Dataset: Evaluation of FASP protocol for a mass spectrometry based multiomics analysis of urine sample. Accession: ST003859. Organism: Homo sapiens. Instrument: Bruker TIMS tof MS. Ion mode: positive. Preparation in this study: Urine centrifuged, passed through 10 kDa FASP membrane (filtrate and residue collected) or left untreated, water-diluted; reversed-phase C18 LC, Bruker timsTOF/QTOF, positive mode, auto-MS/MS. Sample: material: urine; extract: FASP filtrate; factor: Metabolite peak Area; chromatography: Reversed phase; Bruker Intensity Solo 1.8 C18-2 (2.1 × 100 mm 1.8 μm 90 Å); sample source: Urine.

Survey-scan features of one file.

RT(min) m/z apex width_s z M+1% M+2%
1.74 189.121 7.3e3 9 1 13 -
1.74 286.136 3.5e3 9 - - -
1.74 175.117 3.0e3 7 1 15 -
1.74 199.141 1.9e3 10 - - -
1.74 239.138 1.8e3 8 - - -
1.76 200.101 7.8e3 8 - - -
1.76 158.079 7.1e3 7 1 8 -
1.76 71.048 1.8e3 5 - - -
1.78 251.111 5.4e3 6 1 17 -
1.78 110.070 3.9e3 6 - - -
1.78 157.095 2.8e3 6 - - -
1.78 158.090 1.8e3 7 - - -
1.78 244.089 1.7e3 15 - - -
1.79 291.103 2.6e3 8 - - -
1.79 58.065 1.9e3 7 - - -
1.80 212.002 5.1e3 10 1 16 -
1.80 223.116 3.4e3 7 - - -
1.80 347.090 1.8e3 5 - - -
1.81 145.048 9.9e3 9 1 12 -
1.81 241.127 4.1e3 7 - - -
1.81 44.049 1.9e3 3 - - -
1.82 283.038 9.6e3 8 1 13 12
1.82 243.142 6.2e3 10 - - -
1.82 353.067 5.7e3 9 - - -
1.82 57.033 4.6e3 9 - - -
1.82 100.074 3.5e3 6 - - -
1.82 330.116 3.0e3 7 - - -
1.82 238.090 2.4e3 10 - - -
1.82 342.136 2.4e3 12 - - -
1.82 73.028 2.3e3 10 - - -
1.82 282.060 1.9e3 8 - - -
1.83 269.071 7.5e3 11 1 16 7
1.83 158.116 4.7e3 8 1 13 -
1.84 485.131 6.0e3 9 1 27 19
1.84 316.099 2.7e3 9 - - -
1.85 177.037 8.4e3 12 1 13 -
1.85 84.043 4.5e3 13 - - -
1.85 375.049 3.6e3 12 1 17 -
1.85 370.093 3.0e3 11 - - -
1.85 109.075 2.0e3 8 - - -
1.85 185.126 1.8e3 9 - - -
1.86 229.079 3.8e3 9 - - -
1.87 189.085 6.3e3 12 - - -
1.87 247.089 5.7e3 11 1 14 -
1.88 211.067 5.7e3 10 1 14 -
1.89 254.085 7.3e3 10 1 16 -
1.89 115.049 7.0e3 12 - - -
1.90 227.064 2.4e3 8 - - -
1.90 305.131 1.9e3 12 - - -
1.91 55.017 2.2e3 16 - - -
1.91 542.052 1.9e3 12 - - -
1.92 82.028 3.1e3 11 - - -
1.92 166.048 2.0e3 10 - - -
1.93 68.049 6.5e3 16 1 11 -
1.93 125.033 6.2e3 12 - - -
1.93 262.100 3.6e3 10 1 18 -
1.93 163.048 3.1e3 11 - - -
1.93 377.093 2.5e3 10 - - -
1.93 54.033 2.1e3 11 - - -
1.93 53.038 1.7e3 11 - - -
1.94 167.043 4.3e3 13 - - -
1.94 151.048 1.9e3 13 - - -
1.94 150.056 1.8e3 8 - - -
1.97 511.122 2.0e3 10 - - -
1.99 148.037 1.8e3 11 - - -
2.01 168.111 6.9e3 19 - - -
2.06 177.085 2.6e3 12 1 18 -
2.10 226.079 8.8e3 14 1 14 -
2.10 221.062 2.7e3 11 - - -
2.10 190.059 2.3e3 10 - - -
2.10 749.273 1.7e3 6 1 48 -
2.11 139.048 2.6e3 19 - - -
2.12 157.070 6.6e3 12 - - -
2.12 112.049 5.3e3 9 - - -
2.12 368.152 5.1e3 5 1 27 -
2.12 406.177 4.8e3 7 - - -
2.12 69.044 3.4e3 5 - - -
2.12 224.137 3.3e3 3 - - -
2.12 345.144 3.0e3 17 - - -
2.12 357.209 2.9e3 5 1 32 -
2.12 124.074 2.5e3 4 - - -
2.12 294.116 2.5e3 9 - - -
2.12 277.098 2.5e3 5 - - -
2.12 80.049 2.3e3 6 - - -
2.13 245.147 8.9e3 6 1 17 -
2.13 304.146 7.7e3 4 1 13 -
2.13 231.095 7.6e3 18 1 13 -
2.13 371.109 6.9e3 3 1 24 -
2.13 275.157 6.7e3 5 1 10 -
2.13 359.188 6.7e3 3 1 27 -
2.13 282.190 5.4e3 2 1 20 -
2.13 343.158 5.0e3 3 - - -
2.13 313.048 2.8e3 6 - - -
2.13 255.131 2.6e3 7 - - -
2.13 155.080 2.5e3 3 - - -
2.13 273.141 2.2e3 5 - - -
2.13 342.143 2.0e3 3 - - -
2.13 196.069 2.0e3 7 - - -
2.13 576.219 1.9e3 3 - - -
2.14 258.105 8.2e3 5 - - -
2.14 330.115 6.3e3 4 1 26 -
2.14 228.084 4.0e3 3 - - -
2.14 293.121 3.8e3 4 - - -
2.14 369.038 3.7e3 19 - - -
2.14 278.111 3.2e3 3 - - -
2.14 124.049 2.9e3 8 - - -
2.14 215.100 2.8e3 4 - - -
2.14 355.120 2.4e3 4 - - -
2.14 345.064 2.4e3 6 - - -
2.14 397.153 2.4e3 8 - - -
2.14 213.095 2.2e3 4 - - -
2.14 307.038 1.9e3 19 - - -
2.14 512.191 1.9e3 3 - - -
2.14 254.146 1.9e3 4 - - -
2.14 337.110 1.8e3 3 - - -
2.14 116.069 1.7e3 7 - - -
2.15 351.027 5.8e3 18 1 18 -
2.15 154.084 3.6e3 6 - - -
2.15 352.059 3.4e3 4 - - -
2.15 186.020 3.0e3 14 - - -
2.15 273.105 2.9e3 5 - - -
2.15 275.132 2.9e3 4 - - -
2.15 308.087 2.5e3 5 - - -
2.15 218.100 2.0e3 5 - - -
2.15 85.064 2.0e3 5 - - -
2.15 256.028 2.0e3 17 - - -
2.15 392.125 1.9e3 4 - - -
2.15 296.157 1.8e3 3 - - -
2.15 535.182 1.7e3 4 - - -
2.16 144.111 3.5e3 5 - - -
2.16 257.110 3.4e3 5 - - -
2.16 241.126 2.0e3 5 - - -
2.16 213.121 1.9e3 6 - - -
2.16 88.038 1.9e3 6 - - -
2.16 301.147 1.7e3 3 - - -
2.16 431.180 1.7e3 4 - - -
2.17 327.126 5.4e3 4 1 22 -
2.17 245.110 4.8e3 5 - - -
2.17 58.065 2.9e3 9 - - -
2.17 320.094 2.6e3 5 - - -
2.17 370.070 2.3e3 5 1 23 -
2.17 219.095 2.0e3 5 - - -
2.17 260.121 1.9e3 5 - - -
2.17 308.124 1.9e3 6 - - -
2.17 137.058 1.7e3 5 - - -
2.18 227.100 3.2e3 10 - - -
2.18 391.105 3.0e3 4 1 16 -
2.18 247.162 2.7e3 5 - - -
2.18 226.067 2.5e3 12 - - -
2.18 233.147 2.1e3 5 1 20 -
2.18 87.043 2.0e3 5 - - -
2.18 78.033 1.8e3 6 - - -
2.19 211.116 2.1e3 5 - - -
2.20 182.078 6.1e3 5 1 15 -
2.20 248.110 1.9e3 5 - - -
2.20 259.090 1.9e3 6 - - -
2.20 157.011 1.8e3 12 - - -
2.20 546.111 1.8e3 11 1 39 -
2.21 160.131 9.5e3 6 1 13 -
2.21 69.008 5.0e3 9 - - -
2.21 364.113 4.4e3 6 - - -
2.21 211.062 2.8e3 9 - - -
2.21 300.105 2.1e3 5 - - -
2.21 160.060 2.1e3 5 - - -
2.21 241.079 1.8e3 8 - - -
2.21 44.049 1.8e3 9 - - -
2.22 248.146 8.2e3 6 1 15 -
2.22 228.095 5.4e3 8 1 17 -
2.22 202.178 4.7e3 5 1 18 -
2.22 402.083 4.2e3 9 - - -
2.22 505.086 4.1e3 9 - - -
2.22 256.090 2.3e3 5 - - -
2.22 70.039 2.0e3 8 - - -
2.23 407.038 5.1e3 13 - - -
2.23 529.085 3.2e3 9 - - -
2.23 1141.175 1.7e3 7 2 89 -
2.24 721.110 4.0e3 9 - - -
2.24 1225.188 3.2e3 6 1 49 -
2.24 961.150 3.2e3 6 2 69 -
2.24 1149.688 2.3e3 7 2 91 -
2.24 147.027 2.0e3 13 - - -
2.24 1225.689 1.9e3 6 2 85 -
2.25 175.022 8.5e3 12 1 10 -
2.25 889.136 8.2e3 9 1 33 10
2.25 1057.163 7.3e3 9 - - -
2.25 141.039 4.8e3 9 - - -
2.25 186.074 4.7e3 9 - - -
2.25 204.084 4.1e3 10 1 12 -
2.25 877.136 3.8e3 7 2 79 -
2.25 697.111 3.6e3 9 1 35 -
2.25 258.095 3.0e3 9 - - -
2.25 139.001 2.8e3 12 - - -
2.25 1045.163 2.3e3 7 2 88 -
2.25 68.024 2.0e3 5 - - -
2.26 193.032 6.5e3 10 - - -
2.26 865.138 5.7e3 8 1 37 11
2.26 230.111 4.0e3 7 1 11 -
2.26 276.105 1.9e3 12 - - -
2.27 673.113 4.6e3 8 1 34 -
2.27 53.013 4.0e3 9 - - -
2.27 43.017 3.8e3 16 - - -
2.27 322.073 3.1e3 11 - - -
2.27 714.138 1.8e3 12 - - -
2.28 1058.165 3.9e3 8 1 32 -
2.28 114.053 3.8e3 9 - - -
2.28 129.017 3.7e3 13 - - -
2.28 152.007 3.1e3 10 - - -
2.29 378.085 6.0e3 11 1 17 -
2.29 149.044 3.7e3 6 - - -
2.29 411.146 2.5e3 6 - - -
2.30 1074.190 2.7e3 10 - - -
2.30 246.131 1.9e3 8 - - -
2.31 259.162 2.7e3 6 1 21 -
2.31 175.069 2.0e3 10 - - -
2.32 329.069 6.1e3 5 1 16 -
2.32 274.089 2.3e3 17 - - -
2.32 217.116 1.8e3 13 - - -
2.32 420.193 5.5e3 8 1 21 8
2.32 426.059 5.3e3 12 - - -
2.32 84.044 4.4e3 18 - - -
2.32 305.071 2.1e3 6 - - -
2.33 238.069 2.2e3 15 - - -
2.33 271.137 2.1e3 6 - - -
2.35 196.069 7.0e3 9 1 13 -
2.35 121.038 4.9e3 8 - - -
2.36 245.074 4.4e3 13 1 15 -
2.36 240.131 3.6e3 5 - - -
2.36 273.081 3.2e3 4 - - -
2.36 213.121 3.1e3 17 - - -
2.36 162.074 2.5e3 13 - - -
2.36 409.015 2.0e3 11 - - -
2.37 214.080 5.5e3 7 - - -
2.37 438.974 2.9e3 15 1 23 -
2.37 313.061 2.9e3 10 1 20 -
2.37 615.028 1.9e3 12 1 28 -
2.38 437.968 5.7e3 16 - - -
2.38 134.043 4.9e3 9 1 12 -
2.38 423.004 1.7e3 13 - - -
2.39 393.978 5.1e3 16 1 15 -
2.39 291.079 3.4e3 9 1 23 -
2.39 470.138 1.8e3 11 - - -
2.40 241.127 2.0e3 14 - - -
2.41 227.136 3.5e3 21 - - -
2.42 360.136 9.1e3 9 1 17 -
2.42 204.132 6.4e3 10 - - -
2.43 245.093 5.5e3 10 - - -
2.43 345.136 2.7e3 15 - - -
2.43 300.114 1.8e3 15 - - -
2.44 318.126 3.3e3 15 - - -
2.44 46.065 2.6e3 36 - - -
2.45 196.094 1.9e3 16 - - -
2.48 147.075 3.5e3 10 - - -
2.48 116.069 3.0e3 14 - - -
2.48 84.080 1.8e3 18 - - -
2.48 180.100 1.8e3 9 - - -
2.52 170.054 3.8e3 14 1 14 -
2.52 158.127 2.5e3 46 1 20 -
2.53 230.183 6.2e3 12 1 15 -
2.53 248.146 2.8e3 14 - - -
2.53 273.141 2.7e3 15 1 15 -
2.55 223.018 6.7e3 17 - - -
2.55 344.087 2.3e3 14 1 31 -
2.55 195.023 1.7e3 19 - - -
2.56 250.035 7.6e3 26 - - -
2.57 148.059 2.3e3 5 - - -
2.59 317.076 3.5e3 16 - - -
2.59 160.106 2.5e3 12 - - -
2.60 182.127 2.3e3 10 - - -
2.61 302.094 2.5e3 18 - - -
2.62 114.053 1.8e3 17 - - -
2.63 203.119 4.4e3 33 - - -
2.63 204.030 2.0e3 26 - - -
2.64 230.111 4.8e3 17 - - -
2.66 184.106 3.0e3 15 - - -
2.68 220.126 4.2e3 15 - - -
2.69 112.038 2.3e3 21 - - -
2.69 240.093 3.6e3 14 1 11 -
2.70 288.068 2.1e3 22 - - -
2.71 127.060 2.0e3 14 - - -
2.72 159.074 3.4e3 13 - - -
2.73 201.085 7.0e3 19 - - -
2.73 302.082 2.6e3 18 - - -
2.74 218.111 9.7e3 16 - - -
2.74 259.101 4.0e3 14 - - -
2.77 86.095 2.1e3 19 - - -
2.80 159.147 4.0e3 15 - - -
2.80 370.168 2.6e3 13 - - -
2.81 463.162 5.1e3 12 1 25 -
2.81 208.059 2.4e3 16 - - -
2.83 211.142 2.0e3 18 1 19 -
2.84 300.104 3.2e3 17 1 22 -
2.86 342.144 5.8e3 19 - - -
2.90 156.062 3.0e3 23 - - -
2.92 142.084 3.0e3 27 - - -
2.93 199.080 8.6e3 16 - - -
2.93 170.090 3.3e3 10 - - -
2.93 361.204 2.4e3 10 - - -
2.93 173.053 2.2e3 16 - - -
2.94 171.086 9.7e3 17 1 9 -
2.94 153.039 4.1e3 10 - - -
2.95 221.062 3.0e3 14 - - -
2.99 543.100 1.9e3 15 1 38 -
3.00 380.152 3.4e3 14 1 21 -
3.01 71.060 3.8e3 40 - - -
3.01 132.100 3.5e3 15 - - -
3.01 53.001 2.2e3 4 - - -
3.02 165.053 8.7e3 17 - - -
3.02 249.051 5.4e3 16 - - -
3.02 123.042 3.0e3 15 - - -
3.02 119.048 2.7e3 18 - - -
3.02 261.141 2.7e3 14 - - -
3.04 147.042 2.0e3 13 1 17 -
3.05 136.074 8.6e3 16 - - -
3.07 203.046 3.1e3 18 - - -
3.07 51.022 2.3e3 9 - - -
3.08 53.038 2.1e3 16 - - -
3.08 91.053 4.8e3 11 - - -
3.08 220.118 3.7e3 9 1 21 -
3.08 408.048 3.4e3 24 - - -
3.08 376.124 2.9e3 14 1 24 12
3.08 50.015 2.7e3 5 - - -
3.08 65.038 2.4e3 8 - - -
3.09 242.063 2.5e3 18 - - -
3.11 387.183 5.1e3 19 - - -
3.14 68.996 1.9e3 20 - - -
3.14 289.119 1.7e3 16 - - -
3.15 270.105 2.9e3 25 - - -
3.16 197.003 3.1e3 18 - - -
3.16 426.058 2.1e3 27 - - -
3.21 116.069 2.7e3 18 - - -
3.21 503.144 1.9e3 10 - - -
3.22 271.137 9.4e3 19 - - -
3.23 241.109 2.3e3 19 - - -
3.25 46.065 2.1e3 16 - - -
3.25 222.096 2.1e3 14 - - -
3.26 61.039 4.4e3 60 - - -
3.28 196.081 4.5e3 16 - - -
3.37 245.158 5.9e3 16 - - -
3.38 257.110 4.3e3 28 - - -
3.38 237.084 1.8e3 9 - - -
3.41 258.058 7.9e3 20 1 14 -
3.41 294.097 3.3e3 18 - - -
3.42 240.047 2.7e3 22 1 20 -
3.42 327.076 2.5e3 18 - - -
3.42 130.048 1.8e3 13 - - -
3.42 276.068 9.3e3 21 - - -
3.42 365.170 6.2e3 14 1 25 -
3.42 342.078 2.9e3 26 - - -
3.42 325.071 2.2e3 23 - - -
3.43 345.058 1.8e3 15 1 36 -
3.45 323.076 3.7e3 23 - - -
3.45 148.059 2.8e3 21 - - -
3.45 166.070 2.1e3 20 - - -
3.45 408.193 1.7e3 10 - - -
3.46 168.111 6.1e3 10 1 11 -
3.46 275.120 5.7e3 22 1 18 -
3.46 305.094 3.4e3 18 1 15 -
3.49 154.070 1.8e3 16 - - -
3.50 209.064 2.6e3 16 - - -
3.53 167.054 2.5e3 20 - - -
3.53 261.095 2.0e3 16 - - -
3.54 166.048 5.7e3 22 - - -
3.54 157.070 5.1e3 20 - - -
3.54 301.082 2.3e3 20 - - -
3.56 148.037 6.4e3 23 - - -
3.57 227.075 8.0e3 21 - - -
3.57 242.155 7.5e3 82 - - -
3.57 359.104 4.1e3 23 - - -
3.57 114.064 1.8e3 15 - - -
3.58 185.065 9.8e3 20 - - -
3.58 364.059 5.3e3 32 1 24 7
3.58 249.056 1.9e3 12 - - -
3.59 210.073 2.0e3 8 1 23 -
3.60 182.127 6.9e3 18 - - -
3.60 241.127 2.1e3 13 - - -
3.61 181.070 5.7e3 22 - - -
3.62 238.152 6.9e3 10 - - -
3.62 283.137 1.9e3 9 - - -
3.64 499.110 4.9e3 20 1 30 -
3.64 303.065 3.6e3 20 - - -
3.66 330.114 3.8e3 12 1 19 -
3.69 236.111 4.2e3 8 1 17 -
3.71 164.072 3.9e3 11 - - -
3.72 385.124 5.6e3 8 - - -
3.72 238.091 1.7e3 12 - - -
3.74 321.078 4.0e3 22 - - -
3.75 343.059 4.3e3 20 - - -
3.75 241.079 2.1e3 17 - - -
3.77 112.049 7.3e3 10 - - -
3.77 145.048 6.7e3 20 - - -
3.77 167.068 3.6e3 15 - - -
3.77 85.027 2.2e3 12 - - -
3.77 515.203 5.8e3 7 1 27 10
3.78 259.089 5.5e3 19 - - -
3.78 378.135 3.6e3 22 - - -
3.78 383.090 3.2e3 14 1 30 -
3.78 60.080 1.8e3 9 - - -
3.79 374.126 4.6e3 14 - - -
3.79 159.063 2.3e3 11 - - -
3.86 187.105 2.7e3 17 - - -
